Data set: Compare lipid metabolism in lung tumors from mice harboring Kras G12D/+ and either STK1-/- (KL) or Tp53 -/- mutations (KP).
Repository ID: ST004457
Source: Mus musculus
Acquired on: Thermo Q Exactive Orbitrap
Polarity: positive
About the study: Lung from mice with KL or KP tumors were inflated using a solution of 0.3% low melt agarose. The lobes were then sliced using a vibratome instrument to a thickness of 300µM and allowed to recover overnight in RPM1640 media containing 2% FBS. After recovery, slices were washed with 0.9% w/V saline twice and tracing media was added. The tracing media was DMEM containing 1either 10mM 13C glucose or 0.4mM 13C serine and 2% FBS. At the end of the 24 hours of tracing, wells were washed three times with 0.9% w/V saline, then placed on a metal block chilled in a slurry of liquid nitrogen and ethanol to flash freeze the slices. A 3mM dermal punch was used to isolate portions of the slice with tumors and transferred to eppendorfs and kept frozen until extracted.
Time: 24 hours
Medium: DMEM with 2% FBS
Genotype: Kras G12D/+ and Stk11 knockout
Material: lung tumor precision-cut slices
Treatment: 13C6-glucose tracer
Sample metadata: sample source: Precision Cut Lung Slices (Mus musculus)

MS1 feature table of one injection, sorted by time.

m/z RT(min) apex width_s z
1202.335 17.64 2.8e6 9 1
932.770 17.64 2.4e6 17 1
884.761 17.64 2.4e6 14 1
668.634 17.65 6.9e6 15 1
848.752 17.65 3.7e6 13 -
898.768 17.65 2.1e6 10 -
824.752 17.68 1.6e6 11 -
874.750 17.68 1.3e6 9 1
973.788 17.69 1.7e6 14 1
901.717 17.70 2.3e6 15 -
664.603 17.70 1.3e6 10 1
998.778 17.70 1.1e6 11 1
825.695 17.71 4.1e6 15 1
673.589 17.71 2.7e6 17 -
899.710 17.72 1.1e7 15 1
866.672 17.73 2.4e6 10 -
905.757 17.73 1.8e6 19 -
674.593 17.73 1.6e6 15 1
976.737 17.73 1.1e6 12 1
915.684 17.74 3.2e6 14 1
989.699 17.74 3.2e6 14 1
886.762 17.74 1.7e6 13 -
852.703 17.74 1.0e6 13 -
936.777 17.75 1.2e6 15 1
865.668 17.76 3.4e6 14 -
841.669 17.76 1.0e6 18 1
1010.792 17.77 1.6e6 13 1
887.765 17.77 9.4e5 15 -
734.570 17.87 6.7e6 3 1
813.685 17.87 5.2e6 2 1
815.701 17.87 3.5e6 2 1
760.586 17.87 3.2e6 2 1
811.670 17.87 1.9e6 2 1
718.576 17.87 1.7e6 2 1
720.592 17.87 1.3e6 2 1
724.529 17.87 9.8e5 3 -
737.580 17.87 9.7e5 3 1
810.602 17.87 9.1e5 2 1
812.545 17.98 5.2e6 17 1
763.533 17.98 8.9e5 16 1
790.561 17.98 4.8e6 17 1
836.545 17.98 3.2e6 16 1
784.514 18.00 1.5e6 17 1
834.528 18.00 1.1e6 18 1
762.530 18.01 2.0e6 17 -
788.545 18.01 1.9e6 17 -
808.514 18.02 9.5e5 16 -
